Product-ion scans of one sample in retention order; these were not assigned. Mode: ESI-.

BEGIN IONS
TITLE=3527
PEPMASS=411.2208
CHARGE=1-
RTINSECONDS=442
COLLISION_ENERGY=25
99.9246 8
101.9543 3
116.9275 15
181.9149 2
251.9217 3
271.0968 3
301.2162 4
357.3721 2
411.2206 100
END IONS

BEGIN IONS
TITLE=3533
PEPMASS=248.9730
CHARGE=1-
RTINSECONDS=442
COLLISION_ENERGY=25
112.9846 3
248.9729 100
END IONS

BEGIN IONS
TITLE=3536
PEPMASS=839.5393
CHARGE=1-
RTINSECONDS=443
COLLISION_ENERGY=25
75.0074 11
85.0284 8
95.0130 4
113.0233 23
175.0242 5
279.2328 93
281.2483 53
283.2424 5
303.2322 10
304.2363 6
327.2338 15
511.2888 4
529.3012 8
559.2911 4
577.2993 5
771.5182 62
839.5322 100
END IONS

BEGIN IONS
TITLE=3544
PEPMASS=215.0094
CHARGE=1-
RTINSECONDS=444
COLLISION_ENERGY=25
214.9602 1
215.0093 100
215.0479 1
215.0578 1
215.0725 1
215.1277 1
END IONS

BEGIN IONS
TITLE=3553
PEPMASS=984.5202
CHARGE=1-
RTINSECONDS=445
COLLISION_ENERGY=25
81.0773 12
110.9511 11
112.9847 100
144.9261 15
243.8456 13
348.8880 12
475.2145 12
714.8119 13
858.5097 15
END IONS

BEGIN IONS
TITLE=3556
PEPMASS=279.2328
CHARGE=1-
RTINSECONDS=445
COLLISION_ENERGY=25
168.9197 2
279.2328 100
END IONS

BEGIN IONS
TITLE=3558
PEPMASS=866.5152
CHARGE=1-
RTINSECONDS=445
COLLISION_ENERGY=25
81.4485 4
112.9846 100
116.2583 5
119.1963 5
279.2342 9
806.5399 6
END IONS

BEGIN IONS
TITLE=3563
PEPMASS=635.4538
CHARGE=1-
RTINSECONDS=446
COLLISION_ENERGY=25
168.0667 46
301.2072 100
301.2413 78
458.7944 51
598.2961 47
END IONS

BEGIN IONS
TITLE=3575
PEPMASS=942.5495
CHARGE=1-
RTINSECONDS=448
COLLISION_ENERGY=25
112.9846 100
241.0119 9
255.2326 5
277.0010 5
301.2160 5
476.0363 6
857.5173 29
858.5205 30
END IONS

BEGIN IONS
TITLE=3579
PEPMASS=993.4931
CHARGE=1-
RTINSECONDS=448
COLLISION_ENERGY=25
241.0125 9
255.2322 11
303.2336 13
391.2249 6
553.2832 8
857.5185 100
END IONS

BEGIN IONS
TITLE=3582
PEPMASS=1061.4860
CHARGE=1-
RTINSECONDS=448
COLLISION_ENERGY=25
82.0101 5
187.9428 7
187.9631 5
229.9865 6
241.0106 8
301.2045 22
301.2468 12
330.9828 13
398.9678 11
553.2806 9
857.5175 100
873.7084 6
END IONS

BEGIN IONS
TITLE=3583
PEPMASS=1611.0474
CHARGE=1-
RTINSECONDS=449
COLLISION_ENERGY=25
110.9470 17
241.0112 18
255.2329 20
265.2158 9
301.2138 31
303.2321 14
304.2361 12
553.2812 11
857.5192 89
858.5222 100
875.6552 10
END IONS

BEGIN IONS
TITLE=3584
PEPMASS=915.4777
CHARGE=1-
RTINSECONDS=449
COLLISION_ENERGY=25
87.9730 8
241.0127 15
244.0846 9
255.2325 13
303.2332 8
390.4123 9
857.5219 100
END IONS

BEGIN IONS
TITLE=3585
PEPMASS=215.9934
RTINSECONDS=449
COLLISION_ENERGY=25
144.0086 2
215.9935 100
END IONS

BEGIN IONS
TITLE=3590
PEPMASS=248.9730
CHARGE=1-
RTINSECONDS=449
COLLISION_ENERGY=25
99.9246 1
115.9196 1
248.9730 100
END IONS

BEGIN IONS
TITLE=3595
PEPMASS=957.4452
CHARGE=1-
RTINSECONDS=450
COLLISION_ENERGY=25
99.9248 6
101.9870 9
116.9275 9
236.9255 9
255.2327 7
283.1702 7
286.0028 7
301.2075 15
301.2479 14
324.9406 9
345.9959 7
368.4114 8
523.1564 8
778.3929 19
921.4246 24
939.4376 33
957.4432 100
END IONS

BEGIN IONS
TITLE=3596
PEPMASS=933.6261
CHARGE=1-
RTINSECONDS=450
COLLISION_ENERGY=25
146.0811 15
217.1192 7
277.1228 100
627.5037 7
686.5181 8
887.6251 6
END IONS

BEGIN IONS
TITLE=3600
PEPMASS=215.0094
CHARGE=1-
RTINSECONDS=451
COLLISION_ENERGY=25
214.9609 1
215.0094 100
215.0484 1
215.0586 1
215.1279 1
END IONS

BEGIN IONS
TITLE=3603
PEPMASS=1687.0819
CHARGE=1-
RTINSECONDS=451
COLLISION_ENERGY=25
241.0125 10
255.2331 11
303.2328 12
391.2250 8
553.2787 6
857.5189 100
END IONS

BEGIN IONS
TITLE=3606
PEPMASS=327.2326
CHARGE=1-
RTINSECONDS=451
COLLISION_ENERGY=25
75.0076 23
184.9039 15
226.8592 14
226.8833 59
283.2447 72
301.2190 34
327.2303 100
END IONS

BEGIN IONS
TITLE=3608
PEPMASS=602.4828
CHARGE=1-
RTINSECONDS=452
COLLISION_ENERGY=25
100.1126 1
110.9488 1
301.2026 2
518.8487 1
602.4835 100
END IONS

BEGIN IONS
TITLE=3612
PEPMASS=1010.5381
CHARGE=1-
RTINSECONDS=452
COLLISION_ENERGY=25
112.9847 100
180.9727 6
222.9968 5
301.2219 16
623.9149 5
726.2670 5
857.5050 5
858.5300 6
934.8978 4
END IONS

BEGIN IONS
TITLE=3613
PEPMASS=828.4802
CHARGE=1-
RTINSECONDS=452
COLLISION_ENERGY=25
87.0435 8
152.9947 19
168.0626 12
253.2173 65
255.2320 28
274.1879 9
283.2426 35
301.2274 31
327.2332 100
391.2252 16
450.2606 11
518.2495 25
724.0720 10
732.9420 10
760.4956 86
768.5424 12
828.4800 64
END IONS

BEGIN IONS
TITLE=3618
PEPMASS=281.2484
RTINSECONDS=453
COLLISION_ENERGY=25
92.9580 2
281.2482 100
END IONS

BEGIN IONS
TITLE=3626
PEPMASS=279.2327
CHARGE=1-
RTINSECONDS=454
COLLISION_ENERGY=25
110.9537 2
279.2328 100
END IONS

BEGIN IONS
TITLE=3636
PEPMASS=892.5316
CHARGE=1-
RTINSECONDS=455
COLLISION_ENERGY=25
112.9847 100
303.2319 4
END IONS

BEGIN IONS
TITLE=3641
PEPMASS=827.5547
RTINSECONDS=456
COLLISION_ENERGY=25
86.0506 5
253.2174 17
254.2198 22
255.2240 11
280.2367 6
303.2323 52
304.2361 74
305.2397 40
306.2437 12
480.3001 7
766.5373 7
767.5347 100
END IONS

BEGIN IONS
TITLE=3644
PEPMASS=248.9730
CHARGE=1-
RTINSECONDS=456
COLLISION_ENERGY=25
248.9112 1
248.9730 100
249.0342 1
249.1494 1
END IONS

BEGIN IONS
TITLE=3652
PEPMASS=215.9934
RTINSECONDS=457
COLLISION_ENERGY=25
144.0082 2
215.9934 100
END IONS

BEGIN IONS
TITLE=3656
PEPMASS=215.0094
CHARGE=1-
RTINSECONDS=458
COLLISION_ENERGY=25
214.9610 1
214.9702 1
215.0093 100
215.0484 1
215.0579 1
215.1277 1
END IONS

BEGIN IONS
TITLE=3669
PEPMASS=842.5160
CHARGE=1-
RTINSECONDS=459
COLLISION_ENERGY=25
112.9846 100
168.0655 4
255.2329 12
301.2257 12
319.2278 25
480.3080 13
782.5306 17
END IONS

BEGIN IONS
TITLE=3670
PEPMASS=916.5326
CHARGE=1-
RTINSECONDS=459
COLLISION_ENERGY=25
112.9846 100
144.9034 5
168.0538 5
255.2354 4
301.2346 9
349.9138 4
409.0850 4
766.5262 4
END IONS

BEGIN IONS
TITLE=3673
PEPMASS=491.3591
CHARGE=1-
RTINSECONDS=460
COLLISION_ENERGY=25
92.8389 44
166.0394 42
301.2083 100
END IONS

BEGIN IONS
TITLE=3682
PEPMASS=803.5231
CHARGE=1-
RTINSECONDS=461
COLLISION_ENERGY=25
110.9569 23
122.9619 19
279.2343 33
280.2385 24
283.2425 48
327.2336 100
329.2392 19
437.9863 19
684.0919 17
803.5308 89
END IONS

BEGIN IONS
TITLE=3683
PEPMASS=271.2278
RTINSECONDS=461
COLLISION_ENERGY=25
225.2232 5
271.2281 100
END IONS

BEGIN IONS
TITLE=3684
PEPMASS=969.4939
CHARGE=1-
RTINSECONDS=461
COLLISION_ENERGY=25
241.0127 6
255.2334 9
279.2334 9
301.2397 5
391.2264 9
553.2838 8
833.5192 100
END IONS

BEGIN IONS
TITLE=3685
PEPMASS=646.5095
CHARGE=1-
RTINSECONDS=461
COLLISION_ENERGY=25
144.9142 3
213.9051 3
599.5830 3
646.5100 100
END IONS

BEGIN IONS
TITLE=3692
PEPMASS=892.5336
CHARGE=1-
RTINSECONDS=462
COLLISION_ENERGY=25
112.9847 100
152.9950 11
255.2328 36
281.2277 17
283.2422 5
325.2180 19
327.2337 18
391.2283 8
401.4954 5
417.9525 5
452.2763 7
499.6830 5
545.7883 6
641.0308 5
760.4907 34
834.5272 20
892.5366 80
END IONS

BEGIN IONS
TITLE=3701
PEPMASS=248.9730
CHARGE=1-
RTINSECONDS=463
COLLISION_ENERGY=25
112.9850 1
248.9730 100
END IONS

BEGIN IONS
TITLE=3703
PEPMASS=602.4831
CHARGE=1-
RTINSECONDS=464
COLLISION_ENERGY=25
88.9988 1
97.0035 1
301.2206 5
602.4833 100
END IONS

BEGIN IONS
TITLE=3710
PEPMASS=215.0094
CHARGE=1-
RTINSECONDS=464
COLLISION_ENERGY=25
214.9606 1
215.0094 100
215.0482 1
215.0576 1
215.1277 1
END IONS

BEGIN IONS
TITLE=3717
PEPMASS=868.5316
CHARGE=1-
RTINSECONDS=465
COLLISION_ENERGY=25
112.9846 100
279.2314 4
301.2369 11
303.2313 10
808.5392 5
868.5312 13
END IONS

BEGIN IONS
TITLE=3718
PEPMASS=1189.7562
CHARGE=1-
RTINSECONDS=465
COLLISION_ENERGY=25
224.7405 5
233.1547 44
257.1550 12
287.7139 6
913.5884 23
971.6009 8
1171.7496 75
1189.7549 100
END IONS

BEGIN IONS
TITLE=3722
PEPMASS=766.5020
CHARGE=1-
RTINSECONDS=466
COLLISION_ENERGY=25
255.2327 37
259.2425 5
303.2330 100
480.2744 5
706.5581 20
766.5065 63
END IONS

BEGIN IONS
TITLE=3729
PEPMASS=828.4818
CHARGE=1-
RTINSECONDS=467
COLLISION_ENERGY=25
110.9533 19
152.9954 39
176.0660 17
253.2174 78
255.2318 55
283.2416 46
327.2332 100
391.2276 25
518.2557 38
760.4889 83
768.5372 36
828.4833 93
END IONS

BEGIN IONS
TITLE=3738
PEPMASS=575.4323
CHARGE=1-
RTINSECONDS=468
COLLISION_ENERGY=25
127.0392 100
255.2334 25
294.9307 27
301.2272 46
END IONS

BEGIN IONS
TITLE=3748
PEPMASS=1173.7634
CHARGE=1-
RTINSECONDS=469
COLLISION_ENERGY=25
96.0366 31
185.0492 36
257.1546 48
301.1998 100
301.2430 99
304.9972 31
904.6380 36
END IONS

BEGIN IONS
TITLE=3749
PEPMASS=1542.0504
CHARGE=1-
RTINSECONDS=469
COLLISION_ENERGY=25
78.6746 7
82.8372 7
95.2978 7
192.9330 6
208.5578 6
228.3761 10
279.2334 47
281.0092 7
283.2430 31
301.2301 11
327.2339 72
476.2788 15
518.5277 6
541.3888 7
669.0986 8
738.4440 7
763.6010 8
786.5090 100
800.0093 9
907.3541 7
919.2387 7
1084.0177 8
END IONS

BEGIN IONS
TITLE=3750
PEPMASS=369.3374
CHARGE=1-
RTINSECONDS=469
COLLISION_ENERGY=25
142.8968 5
212.2570 6
280.7420 5
358.8262 5
369.3374 100
END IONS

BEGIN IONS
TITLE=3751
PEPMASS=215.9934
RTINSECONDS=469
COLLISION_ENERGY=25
144.0084 2
215.9935 100
END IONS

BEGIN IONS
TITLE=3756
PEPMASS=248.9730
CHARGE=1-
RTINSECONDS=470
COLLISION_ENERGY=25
248.9109 1
248.9730 100
249.0340 1
249.1499 1
END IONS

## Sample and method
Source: Mus musculus
MS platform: Thermo Q Exactive Plus Orbitrap
Method: negative mode, reversed phase C18
Genotype: wild type
Material: liver
Treatment: 24 h fasting then N-acetylcysteine
Time: 3 h NAC
Sample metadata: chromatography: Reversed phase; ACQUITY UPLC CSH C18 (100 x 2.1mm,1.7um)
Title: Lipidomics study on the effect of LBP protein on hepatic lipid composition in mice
